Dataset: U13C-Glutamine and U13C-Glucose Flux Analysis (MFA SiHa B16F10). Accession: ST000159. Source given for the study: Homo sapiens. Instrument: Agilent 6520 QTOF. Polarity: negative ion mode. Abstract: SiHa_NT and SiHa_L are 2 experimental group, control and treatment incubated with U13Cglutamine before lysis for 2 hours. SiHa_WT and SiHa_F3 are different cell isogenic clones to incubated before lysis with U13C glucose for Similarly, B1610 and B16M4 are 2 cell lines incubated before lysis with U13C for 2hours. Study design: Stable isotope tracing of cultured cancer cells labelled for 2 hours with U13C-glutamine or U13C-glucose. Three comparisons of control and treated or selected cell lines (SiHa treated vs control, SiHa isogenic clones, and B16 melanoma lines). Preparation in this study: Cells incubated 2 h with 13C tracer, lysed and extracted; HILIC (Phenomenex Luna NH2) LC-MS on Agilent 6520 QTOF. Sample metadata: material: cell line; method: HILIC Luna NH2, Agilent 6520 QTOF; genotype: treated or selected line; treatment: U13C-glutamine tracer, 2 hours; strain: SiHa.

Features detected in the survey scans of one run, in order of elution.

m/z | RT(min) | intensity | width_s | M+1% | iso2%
254.956 | 25.45 | 1.1e3 | 26 | - | -
673.787 | 25.45 | 1.1e3 | 14 | - | -
216.911 | 25.45 | 1.1e3 | 4 | - | -
373.866 | 25.47 | 1.7e3 | 132 | - | -
330.902 | 25.47 | 1.2e3 | 20 | - | -
641.779 | 25.47 | 1.1e3 | 6 | - | -
672.754 | 25.49 | 1.5e3 | 72 | - | -
348.864 | 25.49 | 1.0e3 | 9 | - | -
265.002 | 25.49 | 9.6e2 | 15 | - | -
521.847 | 25.52 | 1.9e3 | 98 | 48 | -
312.985 | 25.54 | 3.0e3 | 149 | - | -
285.095 | 25.54 | 1.3e3 | 9 | - | -
717.761 | 25.57 | 1.3e3 | 61 | - | -
837.746 | 25.59 | 1.4e3 | 120 | - | -
556.805 | 25.59 | 1.1e3 | 93 | - | -
460.828 | 25.59 | 1.0e3 | 49 | - | -
418.866 | 25.60 | 1.0e3 | 11 | - | -
516.819 | 25.62 | 2.1e3 | 25 | - | -
392.850 | 25.62 | 1.6e3 | 23 | 31 | -
968.711 | 25.62 | 9.6e2 | 74 | - | -
381.905 | 25.64 | 1.6e3 | 73 | - | -
691.972 | 25.64 | 1.4e3 | 6 | - | -
272.936 | 25.64 | 1.0e3 | 32 | - | -
590.765 | 25.64 | 1.0e3 | 31 | - | -
839.745 | 25.65 | 1.3e3 | 20 | - | -
433.833 | 25.65 | 9.8e2 | 59 | - | -
176.940 | 25.67 | 1.6e3 | 10 | - | -
295.889 | 25.69 | 2.8e3 | 76 | - | -
408.826 | 25.69 | 1.1e3 | 41 | - | -
319.887 | 25.70 | 2.3e3 | 30 | - | -
593.778 | 25.70 | 1.8e3 | 139 | - | -
330.847 | 25.70 | 1.4e3 | 95 | - | -
698.766 | 25.70 | 1.4e3 | 12 | - | -
956.975 | 25.70 | 1.3e3 | 143 | - | -
503.837 | 25.70 | 1.1e3 | 93 | - | -
727.788 | 25.70 | 1.1e3 | 78 | - | -
295.891 | 25.75 | 2.6e3 | 7 | - | -
551.813 | 25.75 | 2.3e3 | 34 | - | -
438.883 | 25.75 | 1.6e3 | 29 | - | -
270.935 | 25.75 | 1.0e3 | 7 | - | -
390.963 | 25.77 | 1.4e3 | 5 | - | -
255.234 | 25.77 | 1.0e3 | 50 | - | -
372.954 | 25.79 | 1.3e3 | 16 | - | -
452.820 | 25.82 | 1.9e3 | 154 | - | -
562.829 | 25.82 | 1.5e3 | 8 | - | -
382.903 | 25.82 | 1.1e3 | 46 | - | -
215.914 | 25.82 | 1.1e3 | 170 | - | -
434.833 | 25.82 | 9.9e2 | 8 | - | -
648.815 | 25.84 | 1.3e3 | 4 | - | -
146.028 | 25.84 | 9.7e2 | 105 | - | -
374.851 | 25.85 | 1.9e3 | 10 | - | -
674.790 | 25.85 | 1.7e3 | 59 | - | -
276.923 | 25.85 | 1.7e3 | 19 | - | -
193.055 | 25.85 | 1.2e3 | 23 | - | -
512.794 | 25.85 | 1.2e3 | 47 | - | -
717.758 | 25.85 | 1.2e3 | 24 | - | -
350.911 | 25.87 | 1.5e3 | 23 | - | -
208.935 | 25.87 | 1.2e3 | 95 | - | -
561.816 | 25.89 | 1.8e3 | 82 | - | -
340.893 | 25.90 | 1.7e3 | 11 | - | -
698.758 | 25.90 | 1.5e3 | 8 | - | -
702.804 | 25.90 | 1.2e3 | 15 | - | -
330.901 | 25.90 | 1.1e3 | 37 | - | -
611.789 | 25.92 | 1.2e3 | 104 | - | -
177.041 | 25.94 | 1.2e3 | 19 | - | -
555.814 | 25.95 | 1.6e3 | 201 | - | -
254.954 | 25.95 | 1.1e3 | 12 | - | -
270.935 | 25.95 | 9.8e2 | 29 | - | -
272.887 | 25.97 | 1.5e3 | 10 | - | -
514.947 | 25.97 | 1.4e3 | 215 | - | -
235.923 | 25.97 | 1.4e3 | 26 | - | -
562.831 | 25.97 | 1.3e3 | 9 | 53 | -
698.768 | 25.97 | 1.2e3 | 22 | - | -
715.761 | 25.97 | 1.1e3 | 66 | - | -
286.912 | 25.97 | 1.1e3 | 178 | - | -
516.813 | 26.00 | 2.2e3 | 16 | - | -
459.829 | 26.02 | 1.9e3 | 58 | - | -
195.034 | 26.02 | 1.2e3 | 64 | - | -
675.794 | 26.02 | 1.1e3 | 45 | - | -
598.822 | 26.04 | 1.7e3 | 203 | - | -
176.940 | 26.04 | 1.7e3 | 10 | - | -
330.900 | 26.04 | 1.0e3 | 46 | - | -
210.917 | 26.05 | 2.1e3 | 26 | - | -
736.767 | 26.05 | 1.7e3 | 69 | 57 | -
554.817 | 26.07 | 2.9e3 | 207 | - | -
255.234 | 26.07 | 1.1e3 | 34 | - | -
595.802 | 26.09 | 2.8e3 | 10 | - | -
374.854 | 26.09 | 2.1e3 | 45 | - | -
358.880 | 26.09 | 1.4e3 | 30 | - | -
840.743 | 26.09 | 1.3e3 | 93 | - | -
392.851 | 26.10 | 1.7e3 | 78 | - | -
438.882 | 26.10 | 1.3e3 | 53 | - | -
631.795 | 26.10 | 1.3e3 | 22 | - | -
175.957 | 26.12 | 1.8e3 | 140 | - | -
198.955 | 26.14 | 1.7e3 | 78 | - | -
702.798 | 26.15 | 1.5e3 | 51 | - | -
709.776 | 26.15 | 1.2e3 | 125 | - | -
551.806 | 26.17 | 2.1e3 | 9 | - | -
632.792 | 26.17 | 1.1e3 | 65 | - | -
538.805 | 26.19 | 1.5e3 | 207 | - | -
562.824 | 26.19 | 1.3e3 | 15 | - | -
177.038 | 26.19 | 1.3e3 | 28 | - | -
673.778 | 26.19 | 1.2e3 | 46 | - | -
788.752 | 26.19 | 9.7e2 | 7 | - | -
314.880 | 26.20 | 2.7e3 | 72 | - | -
285.097 | 26.20 | 1.4e3 | 26 | - | -
648.810 | 26.20 | 1.2e3 | 60 | - | -
664.777 | 26.20 | 1.2e3 | 7 | - | -
735.770 | 26.22 | 1.9e3 | 242 | - | -
544.846 | 26.22 | 1.9e3 | 51 | - | -
785.765 | 26.24 | 1.1e3 | 39 | - | -
718.760 | 26.24 | 9.9e2 | 98 | - | -
312.987 | 26.25 | 3.0e3 | 19 | - | -
786.759 | 26.27 | 1.6e3 | 39 | - | -
839.745 | 26.27 | 1.5e3 | 59 | - | -
417.868 | 26.27 | 1.4e3 | 9 | - | -
350.907 | 26.27 | 1.2e3 | 7 | - | -
664.786 | 26.27 | 1.1e3 | 6 | - | -
734.770 | 26.29 | 3.1e3 | 323 | - | -
417.872 | 26.29 | 1.3e3 | 83 | - | -
654.752 | 26.29 | 1.3e3 | 13 | - | -
743.762 | 26.29 | 1.1e3 | 44 | - | -
805.769 | 26.29 | 1.0e3 | 30 | - | -
484.880 | 26.29 | 1.0e3 | 44 | - | -
631.792 | 26.30 | 1.2e3 | 33 | - | -
210.915 | 26.32 | 1.7e3 | 6 | - | -
614.784 | 26.34 | 1.6e3 | 157 | - | -
254.907 | 26.35 | 2.9e3 | 107 | - | -
276.927 | 26.35 | 2.0e3 | 102 | - | -
120.039 | 26.35 | 1.7e3 | 6 | - | -
362.895 | 26.35 | 1.4e3 | 33 | - | -
193.053 | 26.35 | 1.2e3 | 20 | - | -
664.780 | 26.35 | 1.1e3 | 12 | 68 | -
350.913 | 26.37 | 1.4e3 | 31 | - | -
176.934 | 26.39 | 1.8e3 | 8 | - | -
813.748 | 26.39 | 1.0e3 | 75 | - | -
332.884 | 26.40 | 2.0e3 | 93 | - | -
708.777 | 26.42 | 1.9e3 | 203 | - | -
512.792 | 26.42 | 1.3e3 | 33 | - | -
422.860 | 26.44 | 1.2e3 | 12 | - | -
516.812 | 26.45 | 2.4e3 | 17 | - | -
210.919 | 26.45 | 1.8e3 | 7 | - | -
215.915 | 26.45 | 1.3e3 | 26 | - | -
192.905 | 26.45 | 1.2e3 | 80 | - | -
197.906 | 26.45 | 9.6e2 | 7 | - | -
196.994 | 26.47 | 1.3e3 | 59 | - | -
725.790 | 26.47 | 1.0e3 | 73 | - | -
168.965 | 26.49 | 1.9e3 | 12 | - | -
717.762 | 26.49 | 1.2e3 | 54 | - | -
641.783 | 26.50 | 1.1e3 | 79 | - | -
787.759 | 26.50 | 1.0e3 | 71 | - | -
478.838 | 26.52 | 2.6e3 | 199 | - | -
742.757 | 26.54 | 1.7e3 | 90 | - | -
582.810 | 26.54 | 1.1e3 | 35 | - | -
597.816 | 26.55 | 2.2e3 | 26 | - | -
210.918 | 26.55 | 2.0e3 | 24 | - | -
285.094 | 26.55 | 1.4e3 | 5 | - | -
408.829 | 26.55 | 1.1e3 | 11 | - | -
685.786 | 26.57 | 1.0e3 | 62 | - | -
654.756 | 26.59 | 1.4e3 | 39 | - | -
449.288 | 26.59 | 9.6e2 | 62 | - | -
658.792 | 26.60 | 3.0e3 | 414 | - | -
319.888 | 26.60 | 2.2e3 | 60 | - | -
716.761 | 26.60 | 2.1e3 | 244 | - | -
691.762 | 26.60 | 1.1e3 | 23 | - | -
866.738 | 26.60 | 9.9e2 | 23 | - | -
503.835 | 26.60 | 9.7e2 | 18 | - | -
320.887 | 26.62 | 2.0e3 | 57 | - | -
332.888 | 26.62 | 1.7e3 | 8 | - | -
673.770 | 26.62 | 1.1e3 | 18 | - | -
890.730 | 26.62 | 1.1e3 | 67 | 68 | -
629.775 | 26.62 | 9.7e2 | 25 | - | -
174.058 | 26.64 | 2.3e3 | 33 | - | -
285.100 | 26.64 | 1.6e3 | 6 | - | -
733.769 | 26.64 | 1.6e3 | 79 | - | -
690.763 | 26.64 | 1.5e3 | 147 | - | -
943.718 | 26.64 | 1.0e3 | 75 | - | -
314.882 | 26.65 | 2.5e3 | 22 | - | -
374.855 | 26.65 | 2.2e3 | 23 | - | -
630.793 | 26.65 | 2.2e3 | 183 | 56 | 50
698.762 | 26.65 | 1.6e3 | 35 | - | -
340.895 | 26.67 | 1.9e3 | 53 | - | -
459.830 | 26.67 | 1.8e3 | 31 | - | -
551.806 | 26.69 | 2.3e3 | 23 | - | -
236.916 | 26.69 | 9.8e2 | 15 | - | -
603.821 | 26.69 | 9.7e2 | 9 | - | -
538.944 | 26.69 | 9.6e2 | 61 | - | -
448.989 | 26.70 | 1.1e3 | 18 | - | -
400.862 | 26.72 | 2.2e3 | 103 | - | -
672.754 | 26.72 | 2.0e3 | 76 | - | -
674.784 | 26.72 | 1.5e3 | 13 | - | -
916.722 | 26.72 | 1.1e3 | 65 | 70 | -
216.914 | 26.72 | 1.0e3 | 39 | - | -
516.810 | 26.74 | 2.5e3 | 23 | - | -
296.886 | 26.74 | 1.8e3 | 108 | - | -
492.801 | 26.75 | 3.1e3 | 121 | - | -
285.046 | 26.75 | 2.5e3 | 8 | - | -
812.748 | 26.75 | 1.8e3 | 164 | - | -
598.813 | 26.75 | 1.4e3 | 7 | - | -
256.874 | 26.75 | 1.3e3 | 37 | - | -
562.815 | 26.77 | 9.7e2 | 8 | - | -
491.802 | 26.80 | 2.8e3 | 169 | - | -
355.858 | 26.80 | 1.6e3 | 23 | - | -
508.810 | 26.80 | 1.5e3 | 34 | - | -
265.003 | 26.80 | 1.0e3 | 6 | - | -
628.745 | 26.82 | 1.6e3 | 86 | - | -
313.903 | 26.82 | 1.4e3 | 31 | - | -
508.812 | 26.82 | 1.4e3 | 163 | - | -
519.318 | 26.82 | 1.4e3 | 13 | - | -
175.958 | 26.84 | 1.9e3 | 65 | - | -
270.883 | 26.84 | 1.4e3 | 12 | - | -
491.293 | 26.84 | 9.7e2 | 21 | - | -
402.197 | 26.85 | 1.2e3 | 14 | - | -
574.306 | 26.85 | 1.1e3 | 19 | - | -
651.368 | 26.85 | 1.0e3 | 7 | - | -
177.043 | 26.87 | 1.6e3 | 13 | - | -
637.354 | 26.87 | 1.0e3 | 9 | - | -
683.365 | 26.89 | 1.1e3 | 24 | - | -
700.388 | 26.89 | 1.1e3 | 6 | - | -
626.338 | 26.89 | 1.0e3 | 16 | - | -
373.867 | 26.90 | 2.0e3 | 42 | - | -
256.961 | 26.90 | 1.1e3 | 40 | - | -
684.366 | 26.90 | 1.0e3 | 12 | - | -
703.373 | 26.90 | 9.7e2 | 12 | - | -
390.965 | 26.92 | 2.0e3 | 122 | 36 | -
592.326 | 26.92 | 1.2e3 | 20 | - | -
137.043 | 26.92 | 1.2e3 | 257 | - | -
345.014 | 26.94 | 2.2e3 | 52 | - | -
313.899 | 26.94 | 1.4e3 | 17 | - | -
701.371 | 26.94 | 1.3e3 | 6 | - | -
659.353 | 26.94 | 1.2e3 | 13 | - | -
261.129 | 26.94 | 1.2e3 | 22 | - | -
476.296 | 26.94 | 1.1e3 | 6 | - | -
446.266 | 26.94 | 1.1e3 | 9 | - | -
624.348 | 26.94 | 9.7e2 | 8 | - | -
649.359 | 26.94 | 9.7e2 | 17 | - | -
477.282 | 26.94 | 9.6e2 | 21 | - | -
285.048 | 26.95 | 2.9e3 | 117 | - | -
157.124 | 26.95 | 1.5e3 | 68 | - | -
657.353 | 26.95 | 1.1e3 | 18 | - | -
625.354 | 26.95 | 1.0e3 | 12 | - | -
474.279 | 26.95 | 9.9e2 | 7 | - | -
268.157 | 26.97 | 1.6e3 | 17 | - | -
519.329 | 26.97 | 1.6e3 | 28 | - | -
715.379 | 26.97 | 1.2e3 | 38 | - | -
157.947 | 26.97 | 1.2e3 | 54 | - | -
671.363 | 26.97 | 1.1e3 | 17 | - | -
656.342 | 26.97 | 1.0e3 | 26 | - | -
197.904 | 26.97 | 1.0e3 | 37 | - | -
448.267 | 26.99 | 1.6e3 | 71 | - | -
669.376 | 26.99 | 1.2e3 | 28 | - | -
651.360 | 26.99 | 1.0e3 | 6 | - | -
523.295 | 26.99 | 1.0e3 | 14 | - | -
273.098 | 26.99 | 1.0e3 | 4 | - | -
196.995 | 27.00 | 1.7e3 | 100 | - | -
626.341 | 27.00 | 1.2e3 | 15 | - | -
417.268 | 27.00 | 1.2e3 | 22 | - | -
491.303 | 27.00 | 1.2e3 | 10 | - | -
682.371 | 27.00 | 1.1e3 | 15 | - | -
564.332 | 27.00 | 1.0e3 | 22 | - | -
687.370 | 27.00 | 1.0e3 | 8 | - | -
817.439 | 27.00 | 1.0e3 | 13 | - | -
637.353 | 27.00 | 9.9e2 | 19 | - | -
593.345 | 27.00 | 9.9e2 | 5 | - | -
718.377 | 27.00 | 9.6e2 | 28 | - | -
475.302 | 27.02 | 2.5e3 | 65 | - | -
235.923 | 27.02 | 1.6e3 | 92 | - | -
700.379 | 27.02 | 1.5e3 | 7 | - | -
474.287 | 27.02 | 1.2e3 | 26 | - | -
711.378 | 27.02 | 1.1e3 | 9 | - | -
393.154 | 27.02 | 9.8e2 | 25 | - | -
210.923 | 27.04 | 1.7e3 | 7 | - | -
314.885 | 27.04 | 1.5e3 | 30 | - | -
489.294 | 27.04 | 1.4e3 | 64 | - | -
729.388 | 27.04 | 1.0e3 | 26 | - | -
533.314 | 27.04 | 1.0e3 | 19 | - | -
701.382 | 27.05 | 1.5e3 | 33 | - | -
673.370 | 27.05 | 1.3e3 | 19 | - | -
318.149 | 27.05 | 1.3e3 | 45 | - | -
215.914 | 27.05 | 1.1e3 | 30 | - | -
625.365 | 27.05 | 1.1e3 | 9 | - | -
592.331 | 27.05 | 1.1e3 | 19 | - | -
363.205 | 27.05 | 1.0e3 | 54 | - | -
791.404 | 27.05 | 1.0e3 | 18 | - | -
432.263 | 27.07 | 2.4e3 | 116 | - | -
171.140 | 27.07 | 1.3e3 | 17 | - | -
685.369 | 27.07 | 1.2e3 | 33 | - | -
581.359 | 27.07 | 1.2e3 | 16 | - | -
551.336 | 27.07 | 1.1e3 | 18 | - | -
493.308 | 27.07 | 1.0e3 | 9 | - | -
607.381 | 27.09 | 2.5e3 | 55 | - | -
699.386 | 27.09 | 2.1e3 | 44 | - | -
669.367 | 27.09 | 1.4e3 | 18 | - | -
623.366 | 27.09 | 1.4e3 | 39 | - | -
477.289 | 27.09 | 1.3e3 | 21 | - | -
313.240 | 27.09 | 1.3e3 | 17 | - | -
658.356 | 27.09 | 1.2e3 | 21 | - | -
493.314 | 27.09 | 1.1e3 | 34 | - | -
596.787 | 27.09 | 1.0e3 | 20 | - | -
462.280 | 27.09 | 1.0e3 | 8 | - | -
330.996 | 27.10 | 2.7e3 | 75 | - | -
659.360 | 27.10 | 1.4e3 | 22 | - | -
661.364 | 27.10 | 1.0e3 | 22 | - | -
643.366 | 27.12 | 2.1e3 | 41 | - | -
609.354 | 27.12 | 1.3e3 | 21 | - | -
675.371 | 27.12 | 1.1e3 | 37 | - | -
670.364 | 27.12 | 1.0e3 | 13 | - | -
315.254 | 27.14 | 1.3e3 | 16 | - | -
608.377 | 27.14 | 1.2e3 | 24 | - | -
495.295 | 27.14 | 1.1e3 | 17 | - | -
450.285 | 27.14 | 1.1e3 | 11 | - | -
635.361 | 27.14 | 1.0e3 | 39 | - | -
168.964 | 27.15 | 2.0e3 | 65 | - | -
195.029 | 27.15 | 2.0e3 | 28 | - | -
717.384 | 27.15 | 1.1e3 | 20 | - | -
408.991 | 27.17 | 3.0e3 | 19 | 35 | -
617.358 | 27.17 | 1.5e3 | 45 | - | -
260.923 | 27.17 | 1.4e3 | 4 | - | -
150.936 | 27.17 | 1.3e3 | 77 | - | -
554.821 | 27.17 | 1.2e3 | 17 | - | -
434.283 | 27.17 | 1.0e3 | 16 | - | -
459.307 | 27.19 | 2.6e3 | 61 | - | -
447.275 | 27.19 | 2.4e3 | 87 | - | -
193.060 | 27.19 | 1.7e3 | 7 | - | -
199.171 | 27.19 | 1.6e3 | 19 | - | -
390.251 | 27.19 | 1.5e3 | 32 | - | -
486.969 | 27.19 | 1.3e3 | 19 | - | -
446.267 | 27.19 | 9.9e2 | 8 | - | -
449.289 | 27.20 | 2.7e3 | 61 | - | -
463.274 | 27.20 | 1.4e3 | 34 | - | -
465.283 | 27.20 | 1.2e3 | 36 | - | -
591.335 | 27.20 | 1.1e3 | 48 | - | -
527.321 | 27.20 | 1.0e3 | 12 | - | -
427.002 | 27.22 | 2.9e3 | 21 | 44 | -
430.970 | 27.22 | 1.7e3 | 22 | - | -
261.128 | 27.22 | 1.6e3 | 125 | - | -
494.965 | 27.22 | 1.6e3 | 21 | - | -
288.912 | 27.22 | 1.4e3 | 26 | - | -
581.364 | 27.22 | 1.4e3 | 15 | - | -
217.102 | 27.22 | 1.4e3 | 67 | - | -
444.972 | 27.22 | 1.3e3 | 40 | - | -
347.211 | 27.22 | 1.2e3 | 29 | - | -
313.901 | 27.22 | 1.1e3 | 30 | - | -
625.354 | 27.22 | 1.0e3 | 8 | - | -
272.885 | 27.22 | 1.0e3 | 5 | - | -
462.281 | 27.22 | 1.0e3 | 5 | - | -
461.290 | 27.24 | 2.5e3 | 57 | - | -
380.974 | 27.24 | 1.7e3 | 23 | - | -
325.032 | 27.24 | 1.6e3 | 22 | - | -
235.112 | 27.24 | 1.5e3 | 27 | - | -
483.303 | 27.24 | 1.3e3 | 16 | - | -
645.355 | 27.24 | 1.2e3 | 31 | - | -
372.950 | 27.24 | 1.2e3 | 58 | - | -
609.358 | 27.24 | 1.1e3 | 24 | - | -
433.293 | 27.25 | 3.1e3 | 63 | - | -
473.289 | 27.25 | 2.0e3 | 81 | - | -
404.232 | 27.25 | 1.6e3 | 77 | - | -
519.328 | 27.25 | 1.3e3 | 39 | - | -
452.997 | 27.25 | 1.3e3 | 17 | - | -
304.170 | 27.27 | 1.6e3 | 85 | - | -
418.248 | 27.27 | 1.4e3 | 75 | - | -
417.272 | 27.27 | 1.1e3 | 11 | - | -
644.361 | 27.27 | 1.1e3 | 48 | - | -
390.248 | 27.29 | 1.8e3 | 29 | - | -
323.190 | 27.29 | 1.3e3 | 20 | - | -
435.276 | 27.29 | 1.2e3 | 50 | - | -
313.986 | 27.29 | 1.1e3 | 6 | - | -
417.265 | 27.29 | 1.1e3 | 30 | - | -
364.893 | 27.29 | 1.0e3 | 11 | - | -
445.283 | 27.29 | 9.7e2 | 16 | - | -
517.088 | 27.30 | 1.0e3 | 10 | - | -
239.063 | 27.30 | 9.8e2 | 14 | - | -
270.882 | 27.32 | 1.4e3 | 41 | - | -
270.940 | 27.32 | 1.0e3 | 9 | - | -
228.205 | 27.34 | 2.1e3 | 21 | - | -
439.114 | 27.34 | 1.8e3 | 23 | - | -
491.300 | 27.34 | 1.3e3 | 44 | - | -
404.985 | 27.34 | 1.2e3 | 16 | - | -
443.142 | 27.34 | 9.7e2 | 5 | - | -
297.153 | 27.35 | 1.9e3 | 25 | - | -
279.160 | 27.37 | 1.4e3 | 18 | - | -
463.277 | 27.37 | 1.4e3 | 27 | - | -
465.274 | 27.37 | 1.3e3 | 10 | - | -
217.104 | 27.37 | 1.1e3 | 8 | - | -
494.294 | 27.37 | 1.0e3 | 18 | - | -
281.250 | 27.37 | 9.9e2 | 13 | - | -
423.038 | 27.39 | 1.2e3 | 20 | - | -
192.070 | 27.40 | 2.1e3 | 70 | - | -
983.002 | 27.40 | 1.6e3 | 52 | - | -
355.857 | 27.40 | 9.6e2 | 40 | - | -
345.014 | 27.42 | 2.2e3 | 43 | - | -
263.101 | 27.42 | 1.2e3 | 13 | - | -
596.795 | 27.45 | 1.0e3 | 18 | - | -
462.276 | 27.47 | 1.2e3 | 8 | - | -
519.104 | 27.47 | 1.2e3 | 11 | - | -
277.123 | 27.47 | 1.1e3 | 57 | - | -
477.284 | 27.49 | 1.1e3 | 13 | - | -
340.895 | 27.49 | 9.6e2 | 19 | - | -
373.869 | 27.50 | 1.2e3 | 7 | - | -
291.100 | 27.50 | 1.1e3 | 7 | - | -
